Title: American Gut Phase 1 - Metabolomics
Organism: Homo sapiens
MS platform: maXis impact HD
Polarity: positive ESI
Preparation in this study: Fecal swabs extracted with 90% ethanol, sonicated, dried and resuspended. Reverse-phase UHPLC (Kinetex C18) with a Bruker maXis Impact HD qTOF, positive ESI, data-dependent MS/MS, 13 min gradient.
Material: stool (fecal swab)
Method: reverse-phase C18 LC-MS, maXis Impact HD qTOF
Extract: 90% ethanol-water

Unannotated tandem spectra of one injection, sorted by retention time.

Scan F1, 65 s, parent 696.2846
# high (above 40% of base peak)
477.1763
# mid (10-40%)
258.0640,276.0770,478.1804,479.1848
# low (below 10%)
220.1272,228.0521,242.1011,413.9979,429.1487,459.1658,481.1893,495.1338,674.9852

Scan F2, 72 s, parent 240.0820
# high (above 40% of base peak)
90.0403,90.0536,107.0745,107.0878,130.9529,142.0882,146.0139,174.0147,192.1098,195.0674,195.1288,218.1099,220.1230,234.0050,236.0781
# mid (10-40%)
153.0562,193.0605,224.0882

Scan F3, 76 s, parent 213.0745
# high (above 40% of base peak)
195.1230
# mid (10-40%)
89.0594,196.1273,213.0739
# low (below 10%)
107.0709,116.0710,133.0865,170.9123,177.1085

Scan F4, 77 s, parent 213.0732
# high (above 40% of base peak)
195.1232
# mid (10-40%)
89.0598,133.0875
# low (below 10%)
107.0684,114.0554,134.0859,143.9963,149.1331,151.0953,177.1153,196.1319,213.0745

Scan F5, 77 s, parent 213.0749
# high (above 40% of base peak)
195.1235
# mid (10-40%)
89.0615,114.0538,133.0859,151.0974,213.0744
# low (below 10%)
107.0734,168.1444,171.9919,195.8775,196.1256

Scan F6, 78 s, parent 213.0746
# high (above 40% of base peak)
195.1237
# mid (10-40%)
89.0603,114.0550,133.0852,213.0726
# low (below 10%)
99.9847,115.0632,124.9816,126.0451,135.0476,143.9984,159.0495,162.0127,169.1131,177.1035,186.0022,194.1021,195.0930

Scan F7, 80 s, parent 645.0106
# high (above 40% of base peak)
480.4062,643.2433
# mid (10-40%)
146.0962,208.0311,265.0455,298.9924,326.1382,337.9443,340.9529,364.9549,378.9744,469.1431,471.1114,532.0052,560.6475,583.2191,602.0239,628.2419

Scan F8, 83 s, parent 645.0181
# high (above 40% of base peak)
643.2441,645.0093
# mid (10-40%)
167.0385,213.9648,332.9934,341.0845,349.9667,357.9311,400.9917,414.9970,417.4432,421.8236,497.4400,525.6097,534.5599,572.9974,597.9433,609.0142

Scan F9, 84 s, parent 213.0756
# high (above 40% of base peak)
213.0728
# mid (10-40%)
89.0580,195.1245
# low (below 10%)
133.0892,156.0750,157.9076,168.1389,196.1225

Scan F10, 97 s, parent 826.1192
# high (above 40% of base peak)
622.0267
# mid (10-40%)
188.0743,205.0946,390.0668,621.9614,623.0290
# low (below 10%)
254.9377,316.9433,393.9642,414.9354,424.0824,454.0126,540.0127,549.6018,584.8958,624.0156,643.0953,655.9891

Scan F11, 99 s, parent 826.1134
# high (above 40% of base peak)
622.0302
# mid (10-40%)
188.0715,205.1006
# low (below 10%)
163.0028,189.0720,198.0449,216.8671,339.1353,346.1730,386.0754,540.0147,579.4714,623.0255,623.0719,624.0347,639.1625,646.0052,674.5861

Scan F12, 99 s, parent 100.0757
# high (above 40% of base peak)
100.0761
# low (below 10%)
97.2095

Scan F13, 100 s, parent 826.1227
# high (above 40% of base peak)
622.0280
# mid (10-40%)
188.0722,205.0963,621.9605,623.0368
# low (below 10%)
146.0619,170.0598,227.9269,286.0503,292.9635,392.4805,413.9774,475.9957,539.9749,540.9843,541.0143,624.0291,644.6487

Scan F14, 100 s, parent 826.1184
# high (above 40% of base peak)
622.0262
# mid (10-40%)
188.0729,205.0967,623.0333
# low (below 10%)
146.0621,189.0715,206.1021,351.9536,413.9759,478.0182,540.0087,558.0198,621.8702,665.1705

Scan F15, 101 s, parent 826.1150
# high (above 40% of base peak)
622.0287
# mid (10-40%)
188.0735,205.0983,540.0073,623.0308
# low (below 10%)
144.0818,189.0749,206.1001,206.9731,682.5764

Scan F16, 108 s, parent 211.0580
# high (above 40% of base peak)
211.0597
# mid (10-40%)
125.9861,164.0179
# low (below 10%)
124.0111,129.0979,133.0858,165.0660,168.0501,195.1243

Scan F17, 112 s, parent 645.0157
# high (above 40% of base peak)
116.9628,372.9026,413.1479,483.1229,507.0306,544.2280,553.0844,556.8246,628.1517,638.2232,643.2393,645.0248
# mid (10-40%)
337.2079,384.9331,433.8900,463.1867,469.1701,643.2850

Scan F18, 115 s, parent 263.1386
# high (above 40% of base peak)
261.1313,263.1385

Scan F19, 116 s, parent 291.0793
# high (above 40% of base peak)
289.0904,291.0815
# mid (10-40%)
177.0463,195.0559,289.1869
# low (below 10%)
119.0727,153.0983,178.0364,187.0627,189.1220,200.0944,222.0195,231.0869,233.0729,244.1764,246.1416,257.1297,272.0879

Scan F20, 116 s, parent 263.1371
# high (above 40% of base peak)
261.1326
# mid (10-40%)
263.1378

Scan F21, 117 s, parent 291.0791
# high (above 40% of base peak)
289.0896
# mid (10-40%)
231.0868
# low (below 10%)
107.0036,149.0515,158.0895,159.0337,181.0490,185.0307,221.0780,223.0324,274.2163

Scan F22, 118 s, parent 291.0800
# high (above 40% of base peak)
289.0908,291.0820
# low (below 10%)
159.0337,195.0567,212.1048,231.0820,232.0883,233.0653,247.0908,249.0571,289.0514

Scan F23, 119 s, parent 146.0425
# high (above 40% of base peak)
126.0447,146.0433
# mid (10-40%)
113.0390,117.0438
# low (below 10%)
82.0174,88.9906,90.9430,100.0742,124.0821,133.0183,135.0478,143.9497

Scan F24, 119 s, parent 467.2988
# high (above 40% of base peak)
229.1540
# mid (10-40%)
116.0742,188.0678,216.1240,223.2710,234.1348,256.1185,280.0891,338.9881,375.2158,406.0773
# low (below 10%)
164.9713,222.0506,229.1249,232.0909,305.0547,351.1753,413.9271

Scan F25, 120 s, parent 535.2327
# high (above 40% of base peak)
297.0937
# mid (10-40%)
224.0551,261.1346
# low (below 10%)
136.0735,167.1203,177.0210,203.0763,248.0924,262.1390,276.9927,298.1042,303.1800,325.1339,428.1841,436.0031,442.1061,516.2655,518.1782

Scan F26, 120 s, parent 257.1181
# high (above 40% of base peak)
239.1492
# mid (10-40%)
89.0605,133.0858,240.1526
# low (below 10%)
151.0981,153.0588,177.1148

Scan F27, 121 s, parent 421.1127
# high (above 40% of base peak)
421.1137
# mid (10-40%)
239.0914,419.2069
# low (below 10%)
82.9519,86.0977,155.0477,179.1326,183.0527,230.0758,246.7474,276.9961,293.0030,294.1813,324.0898,362.2036,365.4477,402.3981,419.0791

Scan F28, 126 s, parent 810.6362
# high (above 40% of base peak)
170.0833,188.0922
# mid (10-40%)
126.0554,136.0504,138.0562,186.0792,189.0974,200.0529,204.0841,421.1478,422.1503,423.1531,515.7003,555.1236,589.7096,608.2377,608.7341,744.2175

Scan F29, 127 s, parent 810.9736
# high (above 40% of base peak)
138.0548,170.0818,188.0940,608.2314
# mid (10-40%)
126.0576,128.0692,168.0652,186.0789,189.0940,204.0878,218.0689,369.1301,405.1636,421.1528,423.1532,609.2383,810.9711
# low (below 10%)
295.1447

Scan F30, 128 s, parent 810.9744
# high (above 40% of base peak)
138.0559,170.0831,188.0931,608.2278
# mid (10-40%)
126.0567,128.0723,168.0655,200.0563,204.0867,218.0675,421.1408,423.1663
# low (below 10%)
144.0692,146.0841,169.0681,189.0976,405.1508,609.2314

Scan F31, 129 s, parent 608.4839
# high (above 40% of base peak)
128.0717,138.0569,170.0833,188.0933
# mid (10-40%)
126.0558,204.0858,218.0642,233.0417,235.0921,249.0796,254.1039,318.1275,388.1467,405.1501,421.1562,426.2339,535.0456
# low (below 10%)
305.1221

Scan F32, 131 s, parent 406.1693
# high (above 40% of base peak)
406.1706
# mid (10-40%)
275.1114,319.1386,404.1417
# low (below 10%)
171.0778,186.0896,190.8355,192.0686,207.0512,216.1413,227.1031,263.1697,295.1368,321.1456,333.1623,358.1014,381.2285,398.1827

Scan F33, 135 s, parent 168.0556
# high (above 40% of base peak)
168.0552
# mid (10-40%)
126.0453,139.0515,148.0576
# low (below 10%)
84.9591,100.0288,117.9691,121.0771,124.0610,125.0409,135.0463,145.0152,146.0431,147.0385,151.1010,152.0486,163.0277

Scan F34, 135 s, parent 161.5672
# high (above 40% of base peak)
126.0453,139.0524
# mid (10-40%)
100.9945,124.9937,145.0175,148.0570
# low (below 10%)
89.0178,91.0243,95.0279,113.0352,117.0413,127.0520,139.0199,140.0542,142.9995,143.0603,146.0164,158.0526

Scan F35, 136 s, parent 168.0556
# high (above 40% of base peak)
168.0551
# mid (10-40%)
139.0522,148.0571
# low (below 10%)
98.9911,103.8769,113.0352,117.0389,124.0545,126.0470,133.0208,141.9586,145.0199,146.0463,146.9577,152.0041,155.0470,159.0489,161.0093

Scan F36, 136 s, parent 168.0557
# high (above 40% of base peak)
168.0560
# mid (10-40%)
126.0445,139.0517,148.0576
# low (below 10%)
91.0600,100.0291,105.0326,114.9690,115.0111,117.0379,119.0009,122.0441,124.0280,146.0387,149.0230,150.9401,151.0228,155.0483

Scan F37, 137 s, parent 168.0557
# high (above 40% of base peak)
168.0556
# mid (10-40%)
126.0459,139.0508
# low (below 10%)
79.0537,84.9625,98.9781,105.9785,117.0392,122.0397,143.9938,145.0186,148.0624,149.0254,151.0953,162.9708,163.0274

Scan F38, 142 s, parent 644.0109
# high (above 40% of base peak)
644.0134
# mid (10-40%)
267.1221,342.2579,451.2610,453.8889,504.2619,534.1556,561.6520
# low (below 10%)
85.0317,285.0378,417.1112,514.2178,554.9839,563.1447,577.1451,606.6985,624.6876,641.4938

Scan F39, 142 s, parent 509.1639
# high (above 40% of base peak)
509.1620
# mid (10-40%)
394.1744
# low (below 10%)
121.0793,199.1048,228.0570,239.0803,245.0542,285.1247,294.1839,319.2241,336.0961,347.1478,353.8105,392.9895,429.1641,499.0045,501.1045,506.6732

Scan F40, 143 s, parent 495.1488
# high (above 40% of base peak)
495.1495
# mid (10-40%)
375.1988
# low (below 10%)
102.0560,150.0551,167.0855,183.0692,194.0874,233.1573,314.1166,324.1008,369.1083,376.2015,377.2211,407.0571,415.1902,434.7857,492.2188,493.0521

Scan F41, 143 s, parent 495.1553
# high (above 40% of base peak)
495.1487
# mid (10-40%)
375.2044
# low (below 10%)
95.0852,139.1120,149.0093,151.0339,156.0991,170.1056,207.0725,234.1972,313.1198,323.1572,404.3120,411.2794,442.9347,447.1999,448.1436,492.1520

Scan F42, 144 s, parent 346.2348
# high (above 40% of base peak)
89.0602,133.0871,327.2021
# mid (10-40%)
177.1125,328.2059
# low (below 10%)
134.0891,178.1159,221.1398,239.1501,283.1745,329.2128,344.2287

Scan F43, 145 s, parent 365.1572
# high (above 40% of base peak)
363.1631,365.1590
# mid (10-40%)
305.1574

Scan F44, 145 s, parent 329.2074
# high (above 40% of base peak)
89.0603,133.0866,327.2014
# mid (10-40%)
177.1131
# low (below 10%)
90.0637,134.0896,178.1163,221.1385,239.1498,283.1765

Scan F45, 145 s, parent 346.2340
# high (above 40% of base peak)
89.0604,133.0866,327.2020
# mid (10-40%)
177.1134,328.2055
# low (below 10%)
134.0897,183.0797,221.1390,239.1500,283.1762,329.2080,344.2293

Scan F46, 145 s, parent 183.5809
# high (above 40% of base peak)
139.0522,161.0650
# mid (10-40%)
126.0449,141.9631,145.0157,148.0600,162.0645,163.0345
# low (below 10%)
113.9641,131.9732,135.0512,148.0306,149.0573,152.0596,159.9706,160.9777,181.0408,181.9935

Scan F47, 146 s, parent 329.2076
# high (above 40% of base peak)
89.0603,133.0867,327.2025
# mid (10-40%)
177.1130
# low (below 10%)
90.0635,134.0909,178.1170,221.1385,239.1500,283.1746,329.2070

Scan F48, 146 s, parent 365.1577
# high (above 40% of base peak)
363.1631
# mid (10-40%)
305.1587,365.1613

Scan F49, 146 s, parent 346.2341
# high (above 40% of base peak)
89.0604,133.0867,327.2020
# mid (10-40%)
177.1133,328.2052
# low (below 10%)
90.0640,134.0903,178.1154,183.0783,221.1380,239.1509,283.1742,329.2078,344.2283

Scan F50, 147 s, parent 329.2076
# high (above 40% of base peak)
89.0601,133.0867,327.2020
# mid (10-40%)
134.0913,177.1130
# low (below 10%)
90.0639,178.1146,221.1393,239.1490,283.1763,329.2068

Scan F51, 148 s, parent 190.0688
# high (above 40% of base peak)
190.0695
# mid (10-40%)
126.0448,139.0527,148.0587
# low (below 10%)
86.0637,110.9730,117.0384,131.0085,137.0989,143.0519,144.0045,144.0471,146.0444,147.0373,152.0627,161.0695,163.0249,168.0544

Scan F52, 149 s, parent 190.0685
# high (above 40% of base peak)
190.0697
# mid (10-40%)
126.0438,161.0646
# low (below 10%)
114.9578,139.0483,144.0474,145.0990,146.0442,148.0565,149.0596,149.9692,168.0553,181.0358

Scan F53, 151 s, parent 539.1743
# high (above 40% of base peak)
539.1749
# mid (10-40%)
243.0886
# low (below 10%)
97.0645,172.0840,223.1070,235.1264,237.1592,256.1087,275.0754,305.0688,319.2271,325.0573,377.1469,378.1512,419.2277,437.2326,439.2364,537.1757

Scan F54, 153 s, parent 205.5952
# high (above 40% of base peak)
139.0528,161.0651,183.0776
# mid (10-40%)
126.0437,145.0190,148.0560,160.0714,163.0280,181.0392,184.0826,189.0494
# low (below 10%)
87.8929,120.0797,157.0666,161.0114,162.0637,174.0726,175.0296

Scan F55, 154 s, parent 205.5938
# high (above 40% of base peak)
139.0534,145.0180,161.0645,183.0792
# mid (10-40%)
100.9929,126.0447,148.0621,163.0268,181.0405,189.0452
# low (below 10%)
117.0372,135.0480,142.9999,177.9217,185.0776,187.0314,192.7891,196.0962

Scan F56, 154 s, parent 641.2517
# high (above 40% of base peak)
371.2285
# mid (10-40%)
89.0603,133.0862,156.0133,271.0331,372.2320
# low (below 10%)
177.1135

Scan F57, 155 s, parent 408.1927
# high (above 40% of base peak)
349.1845,408.1925
# mid (10-40%)
350.1880

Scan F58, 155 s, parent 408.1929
# high (above 40% of base peak)
349.1838,408.1928
# mid (10-40%)
350.1886

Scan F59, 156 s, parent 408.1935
# high (above 40% of base peak)
349.1843,408.1928
# low (below 10%)
350.1885

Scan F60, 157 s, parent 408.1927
# high (above 40% of base peak)
349.1839,408.1931
# mid (10-40%)
350.1879
